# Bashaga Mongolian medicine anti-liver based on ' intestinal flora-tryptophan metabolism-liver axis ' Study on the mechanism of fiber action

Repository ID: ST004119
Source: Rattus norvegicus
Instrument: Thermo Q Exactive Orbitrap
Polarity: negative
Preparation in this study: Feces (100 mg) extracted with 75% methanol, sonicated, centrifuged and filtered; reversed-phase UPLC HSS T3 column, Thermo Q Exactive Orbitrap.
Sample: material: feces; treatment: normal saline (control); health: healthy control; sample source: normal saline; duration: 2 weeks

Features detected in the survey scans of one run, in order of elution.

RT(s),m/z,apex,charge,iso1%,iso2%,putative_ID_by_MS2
85,273.9105,3.8e6,-,-,-,
85,197.0119,2.9e6,-,-,-,
85,437.0970,2.4e6,-,-,-,
85,275.9074,2.4e6,-,-,-,
85,175.0240,2.2e6,1,6,-,
85,227.0227,1.8e6,-,-,-,
85,113.0232,1.2e6,-,-,-,
85,149.0445,9.6e5,-,-,-,
85,131.0338,9.5e5,-,-,-,
85,117.9275,9.1e5,-,-,-,
85,309.8872,8.0e5,-,-,-,
85,311.8843,7.3e5,-,-,-,
85,170.9960,7.1e5,-,-,-,
85,237.9334,6.2e5,-,-,-,
85,179.0012,4.9e5,-,-,-,
85,153.8675,4.7e5,-,-,-,
87,377.0858,5.4e7,1,13,31,
87,179.0553,7.2e6,1,8,1,
87,221.0662,6.3e6,1,9,-,
87,683.2250,5.8e6,1,29,9,
87,308.0988,5.4e6,1,13,-,
87,736.1366,3.7e6,1,28,-,
87,459.0451,3.2e6,1,20,-,
87,484.0159,2.7e6,1,12,-,
87,431.1043,2.6e6,1,16,-,
87,516.2049,2.5e6,-,-,-,
87,488.1623,2.1e6,-,-,-,
87,101.0231,2.0e6,1,6,-,
87,441.0341,1.8e6,1,17,15,
87,467.9706,1.4e6,-,-,-,
87,119.0338,1.4e6,-,-,-,
87,143.0339,1.3e6,1,10,-,
87,498.1151,1.1e6,-,-,-,
87,439.0751,1.1e6,1,21,-,
87,209.0120,9.9e5,-,-,-,
87,139.0059,8.9e5,-,-,-,
87,517.1411,8.6e5,1,21,-,
87,535.1519,8.3e5,-,-,-,
87,440.0259,6.7e5,-,-,-,
87,650.2153,6.4e5,-,-,-,
87,380.9242,5.8e5,-,-,-,
87,429.9971,5.4e5,-,-,-,
87,132.8668,5.2e5,-,-,-,
89,404.1046,2.1e7,1,15,4,
89,341.1089,1.7e7,1,13,2,
89,161.0446,1.4e7,1,7,1,
89,387.1146,1.2e7,1,15,3,
89,185.0213,2.6e6,-,-,-,
89,447.1359,2.2e6,-,-,-,
89,281.0879,1.9e6,1,10,-,
89,263.0773,1.4e6,1,10,-,
89,220.0822,5.0e5,-,-,-,
89,266.0883,4.7e5,-,-,-,
91,539.1387,2.4e6,1,23,27,
91,357.1040,1.1e6,1,14,-,
91,519.1570,8.2e5,1,24,-,
91,417.1251,7.6e5,-,-,-,
91,579.1778,4.9e5,-,-,-,
91,194.9962,4.8e5,-,-,-,
93,549.1675,7.8e6,1,21,5,
93,503.1621,4.8e6,1,22,4,
93,283.0784,1.6e6,1,10,-,
93,665.2147,1.5e6,1,28,7,
93,621.0974,1.2e6,1,29,-,
93,459.1358,9.9e5,1,15,-,
93,311.0986,8.0e5,-,-,-,
93,711.2200,7.2e5,1,24,-,
93,489.1464,6.7e5,-,-,-,
93,235.0456,6.5e5,-,-,-,
93,217.0825,6.5e5,-,-,-,
93,483.1356,6.2e5,1,20,-,
93,383.1196,6.0e5,1,12,-,
93,327.0934,5.4e5,1,12,-,
93,425.1302,5.2e5,1,17,-,
93,443.1408,5.0e5,1,18,-,
93,485.1517,4.9e5,1,43,-,
95,566.1573,4.4e6,1,18,6,
95,374.0941,7.9e5,-,-,-,
95,445.1317,5.8e5,1,17,-,
95,476.1257,5.1e5,1,21,-,
99,241.8988,5.2e5,-,-,-,
106,243.8992,2.6e6,-,-,-,
106,245.8947,1.0e6,1,4,14,
108,146.9376,5.1e5,-,-,-,
116,249.8488,6.6e5,-,-,-,
123,197.8074,1.1e6,-,-,-,
123,224.8266,9.7e5,-,-,-,
123,222.8295,9.6e5,-,-,-,
123,195.8103,9.2e5,-,-,-,
123,199.8044,5.7e5,-,-,-,
127,134.0461,3.9e6,1,6,-,
127,145.0132,1.8e6,1,5,-,
127,188.0016,6.5e5,-,-,-,
127,227.9364,5.4e5,-,-,-,
129,243.0621,1.0e6,-,-,-,
131,111.0188,2.0e6,-,-,-,
136,174.0400,5.2e5,-,-,-,
138,122.0236,7.7e5,1,6,-,
140,243.8992,2.4e6,-,-,-,
140,245.8947,8.8e5,-,-,-,
140,235.9259,6.2e5,-,-,-,
140,207.9307,6.2e5,-,-,-,
144,147.0289,7.0e5,-,-,-,
146,135.0302,6.6e6,1,5,-,
146,158.0450,2.4e6,1,5,-,
146,167.0202,2.1e6,-,-,-,
146,191.0013,1.6e6,-,-,-,
146,290.0884,1.4e6,1,11,-,
146,115.9195,1.3e6,-,-,-,
146,457.1203,9.0e5,1,17,-,
146,355.1248,7.4e5,-,-,-,
146,257.1144,6.6e5,-,-,-,
146,326.0916,4.7e5,-,-,-,
148,151.0252,1.8e7,-,-,-,
148,250.9513,1.2e6,-,-,-,
148,128.0342,8.0e5,-,-,-,
148,243.0622,5.0e5,-,-,-,
151,188.0558,2.7e6,-,-,-,
151,264.0185,9.9e5,1,8,-,
151,245.1142,7.4e5,-,-,-,
151,198.0402,5.4e5,-,-,-,
153,206.9964,4.0e6,1,6,4,
153,292.1040,2.1e6,1,12,-,
153,251.0785,2.1e6,1,11,-,
153,392.0293,1.1e6,1,18,-,
153,259.1300,7.0e5,-,-,-,
153,142.0500,6.8e5,-,-,-,
153,227.0671,6.7e5,-,-,-,
153,267.0737,4.7e5,-,-,-,C10H11N4O5-
155,182.0452,1.3e7,1,9,-,
155,138.0550,4.3e6,1,8,-,
155,117.0182,1.6e6,-,-,-,
155,226.0354,7.4e5,-,-,-,
159,241.0829,1.1e6,1,11,-,
159,377.0915,9.2e5,1,13,-,
163,131.0339,3.6e6,1,5,-,
163,307.0860,6.7e5,1,11,-,
163,274.0936,5.6e5,-,-,-,
165,218.1031,5.2e6,1,9,-,
165,222.0405,1.9e6,1,11,-,
165,318.0288,6.1e5,-,-,-,
165,232.0283,5.2e5,-,-,-,
170,198.0403,1.3e6,-,-,-,
170,204.0298,9.6e5,-,-,-,
170,269.1509,7.6e5,-,-,-,
172,206.0455,6.4e6,-,-,-,
172,160.0396,2.2e6,1,9,-,
172,162.0552,8.0e5,-,-,-,
174,184.0609,2.0e6,1,8,-,
174,115.0389,1.6e6,-,-,-,
176,323.1615,4.9e5,-,-,-,
178,278.0671,1.1e6,1,13,-,
178,239.1036,5.4e5,-,-,-,
182,291.1273,8.8e5,1,16,-,
182,181.0499,5.6e5,-,-,-,
185,162.0551,3.0e7,1,10,-,
185,160.0395,9.9e6,1,10,-,
185,305.9711,4.6e6,1,13,5,
185,144.0445,3.4e6,-,-,-,
185,188.0346,2.7e6,1,11,-,
185,435.0809,1.3e6,-,-,-,
185,361.0948,8.5e5,1,19,-,
185,303.0909,7.8e5,-,-,-,
185,271.1188,7.6e5,-,-,-,
185,413.0993,6.2e5,-,-,-,
185,307.0858,5.9e5,-,-,-,
185,303.1450,5.7e5,1,13,-,
185,137.0597,5.6e5,-,-,-,
185,245.1392,5.4e5,1,14,-,
185,176.0345,5.2e5,-,-,-,
187,206.0453,7.4e7,1,12,1,
187,269.0416,1.9e6,1,14,20,
187,359.0808,9.4e5,1,15,-,
187,117.0545,8.5e5,-,-,-,
187,397.1867,8.3e5,-,-,-,
187,319.0857,5.8e5,-,-,-,
187,377.1247,5.2e5,-,-,-,
187,136.8906,4.7e5,-,-,-,
189,259.1551,2.1e6,1,16,-,
191,285.1709,8.2e6,1,16,-,
191,379.1765,5.1e5,-,-,-,
193,287.1865,9.8e6,1,15,-,
193,331.1189,2.8e6,1,18,-,
193,259.1187,6.0e5,1,16,-,
195,243.1236,2.5e7,1,13,1,
195,229.1442,1.3e7,1,14,-,
195,165.0184,7.5e6,1,8,-,
195,195.0656,2.3e6,-,-,-,
195,121.0283,2.1e6,-,-,-,
195,134.8936,1.8e6,-,-,-,
195,635.2722,1.7e6,1,37,18,
195,177.0549,8.2e5,-,-,-,
195,343.0490,6.2e5,-,-,-,
195,264.9445,5.4e5,-,-,-,
195,345.0997,5.2e5,-,-,-,
195,133.0648,4.9e5,-,-,-,
195,265.1057,4.9e5,-,-,-,
197,144.0444,6.8e6,1,9,-,
197,185.0270,6.2e6,-,-,-,
197,361.2234,3.2e6,1,18,-,
197,257.1394,2.0e6,1,13,-,
197,201.1126,1.4e6,-,-,-,
197,375.1087,1.2e6,-,-,-,
197,487.2375,1.0e6,-,-,-,
197,217.1077,8.1e5,1,11,-,
197,466.2924,6.0e5,1,24,-,
197,161.0427,5.5e5,-,-,-,
199,146.0601,3.0e6,1,9,-,
199,853.5764,7.1e5,1,51,-,
202,241.1080,2.0e7,1,13,1,
202,190.0503,5.5e6,1,11,-,
202,209.0450,4.8e6,1,11,-,
202,227.1286,4.4e6,1,13,-,
202,137.0233,1.4e6,-,-,-,
202,243.1600,1.3e6,1,10,-,
202,836.5862,7.4e5,1,48,-,
202,341.0334,6.9e5,-,-,-,
202,363.2391,6.9e5,-,-,-,
202,224.0924,6.8e5,-,-,-,
202,529.3387,6.0e5,1,32,-,
202,181.0863,5.6e5,-,-,-,
204,369.1126,8.3e5,-,-,-,
204,301.0720,7.1e5,-,-,-,
206,301.1658,1.5e7,1,16,-,
206,173.0811,3.4e6,-,-,-,
206,289.1658,1.3e6,1,14,-,
206,383.1285,1.2e6,-,-,-,
206,299.1501,1.1e6,1,13,-,
206,381.1922,8.3e5,-,-,-,
206,159.0653,7.7e5,-,-,-,
208,327.0877,5.3e6,-,-,-,
208,593.3347,4.6e6,1,39,-,
208,131.0703,3.2e6,-,-,-,
208,275.1866,2.7e6,-,-,-,
208,162.0552,1.9e6,-,-,-,
208,225.1129,1.7e6,1,11,-,
208,395.1715,1.3e6,1,22,-,
208,283.1552,1.1e6,1,14,-,
208,301.1082,9.4e5,-,-,-,
208,287.1502,7.2e5,-,-,-,
208,423.1697,5.1e5,1,23,-,
210,315.1241,6.7e6,1,18,-,
210,385.1441,4.1e6,1,16,-,
210,359.2078,9.9e5,1,22,-,
210,379.2129,6.6e5,1,24,-,
210,153.0184,6.5e5,-,-,-,
210,363.1816,5.4e5,-,-,-,
210,405.1590,5.4e5,1,23,-,
210,305.1177,5.2e5,-,-,-,
212,329.1033,3.0e7,1,20,3,
212,165.0548,2.0e7,-,-,-,
212,129.0546,1.0e7,1,7,-,
212,337.0390,4.3e6,1,15,-,
212,121.0647,3.1e6,-,-,-,
212,245.1393,2.1e6,1,11,-,
212,119.0491,2.0e6,-,-,-,
212,347.2440,2.0e6,1,24,-,
212,659.2133,1.9e6,-,-,-,
212,241.1232,1.7e6,-,-,-,
212,392.0990,1.7e6,1,20,-,
212,351.0851,1.2e6,-,-,-,
212,429.0284,1.1e6,1,24,-,
212,251.0596,9.6e5,-,-,-,
212,193.0500,8.4e5,-,-,-,
212,351.1816,6.6e5,-,-,-,
212,409.1904,6.3e5,-,-,-,
212,308.0059,4.6e5,-,-,-,
214,285.1134,2.1e7,1,17,-,
214,343.2127,3.9e6,1,19,-,
214,273.1709,3.7e6,1,17,-,
214,204.0661,1.5e6,-,-,-,
214,171.0655,1.3e6,-,-,-,
214,241.1443,1.3e6,1,16,-,
214,319.0680,9.9e5,-,-,-,
214,619.2773,7.5e5,1,32,-,
214,239.1287,5.5e5,-,-,-,
214,403.2341,5.4e5,1,21,-,
214,127.0754,5.1e5,-,-,-,
216,271.1917,1.4e6,-,-,-,
216,389.1642,8.4e5,1,18,-,
216,491.2862,8.2e5,-,-,-,
216,163.0392,7.1e5,-,-,-,
216,319.1221,6.0e5,-,-,-,
216,431.0444,5.9e5,-,-,-,
216,315.1816,5.0e5,1,12,-,
216,551.3229,5.0e5,1,28,-,
216,365.2333,4.8e5,-,-,-,
219,187.0969,2.0e7,1,10,-,
219,345.2283,3.7e6,1,18,2,
219,297.0769,2.3e6,1,22,-,
219,317.1970,1.9e6,1,18,-,
219,125.0961,1.5e6,-,-,-,
219,195.1020,1.4e6,-,-,-,
219,287.1290,1.1e6,-,-,-,
219,492.2969,8.2e5,1,52,-,
219,360.0729,7.1e5,-,-,-,
219,389.2548,6.8e5,1,23,-,
219,387.1487,6.3e5,-,-,-,
219,527.3228,5.5e5,1,35,-,
221,349.2022,9.6e5,1,19,-,
221,271.1553,8.2e5,1,14,-,
221,378.1197,7.2e5,-,-,-,
221,132.8667,5.4e5,-,-,-,
223,303.2179,2.4e6,1,19,-,
223,265.1447,7.5e5,1,18,-,
225,199.0970,1.1e6,-,-,-,
225,385.1330,1.1e6,-,-,-,
225,301.1446,4.9e5,-,-,-,
227,376.1040,7.2e6,1,20,-,
227,313.1084,7.0e6,1,20,-,
227,237.1130,1.8e6,-,-,-,
227,421.2599,1.7e6,1,30,-,
227,393.2763,1.1e6,-,-,-,
227,301.2022,1.1e6,1,16,-,
227,393.1956,1.0e6,1,21,-,
227,467.2651,8.5e5,1,29,-,
227,439.2822,7.7e5,1,25,-,
227,375.2654,7.0e5,-,-,-,
227,227.0922,6.7e5,-,-,-,
227,456.2721,5.8e5,-,-,-,
227,349.0851,5.5e5,-,-,-,
227,155.1068,5.4e5,-,-,-,
227,375.2756,5.3e5,1,22,-,
227,267.1604,5.0e5,-,-,-,
227,341.1033,5.0e5,-,-,-,
229,363.1453,1.9e6,1,23,-,
229,144.0445,8.7e5,-,-,-,
229,367.2127,7.1e5,1,24,-,
229,387.2391,6.3e5,1,24,-,
232,201.1126,1.4e7,1,12,-,
232,489.3226,1.2e6,1,28,-,
232,673.2913,7.4e5,1,35,-,
234,359.2706,1.6e6,1,19,-,
234,365.1969,1.0e6,1,24,-,
234,281.1395,7.3e5,-,-,-,
234,487.3068,6.1e5,-,-,-,
234,269.1760,5.9e5,-,-,-,
234,377.2811,4.9e5,-,-,-,
234,427.3177,4.8e5,-,-,-,
236,193.0863,8.2e5,-,-,-,
236,363.2180,5.6e5,-,-,-,
236,567.2634,5.2e5,1,32,-,
238,141.8670,2.1e6,-,-,-,
238,143.8641,1.1e6,-,-,-,
238,498.2898,8.9e5,1,33,-,
238,373.2597,5.4e5,1,23,-,
240,423.2753,7.9e6,1,26,-,
240,469.2807,3.4e6,1,26,-,
240,403.2702,1.7e6,1,25,-,
242,285.1133,7.3e6,1,17,-,
242,345.2282,4.9e6,1,19,-,
242,251.1288,1.4e6,-,-,-,
242,511.3277,1.1e6,1,33,-,
242,137.0233,9.0e5,-,-,-,
242,514.2845,6.8e5,-,-,-,
242,365.2334,5.2e5,1,18,-,
245,409.1903,2.3e6,1,20,4,
245,305.1871,1.2e6,-,-,-,
245,473.3273,6.2e5,1,28,-,
247,195.8102,2.4e6,-,-,-,
247,327.2178,1.4e6,1,20,-,
247,279.1601,7.0e5,-,-,-,
247,425.3024,5.4e5,1,29,-,
247,341.1970,5.3e5,-,-,-,
249,407.2804,5.9e6,1,26,4,
249,331.2491,3.8e6,1,19,-,
249,215.1284,1.8e6,-,-,-,
249,271.1341,1.2e6,1,20,-,
249,517.0988,6.4e5,-,-,-,
249,367.2491,5.5e5,-,-,-,
251,407.1746,1.9e6,1,19,-,
253,197.8073,3.0e6,-,-,-,
253,122.8930,1.6e6,-,-,-,
253,124.8900,5.3e5,-,-,-,
255,329.2334,3.7e6,1,20,2,
255,401.9286,8.6e5,-,-,-,
255,403.9255,8.4e5,-,-,-,
255,553.2842,7.6e5,1,34,-,
255,357.0617,6.4e5,-,-,-,
258,393.1954,4.8e6,1,17,4,
258,301.2019,3.5e6,1,17,-,
258,401.0876,2.3e6,1,21,-,
258,227.1284,1.9e6,1,14,-,
260,297.1131,5.5e7,1,21,2,
260,360.1089,1.7e7,1,18,3,
260,453.2858,4.0e6,1,26,4,
260,333.0900,2.6e6,1,24,34,
260,265.1445,1.9e6,1,20,-,
260,457.9548,1.4e6,1,23,90,
260,405.2647,1.2e6,1,27,-,
260,421.9781,1.2e6,1,19,58,
260,465.3218,1.0e6,1,29,-,
260,323.1862,9.9e5,-,-,-,
260,451.2702,8.8e5,1,24,-,
260,397.0378,7.0e5,-,-,-,
260,491.1193,5.6e5,-,-,-,
260,513.3434,5.3e5,-,-,-,
260,461.9485,4.9e5,-,-,-,
262,487.3064,4.3e6,1,30,-,
262,116.9273,6.8e5,-,-,-,
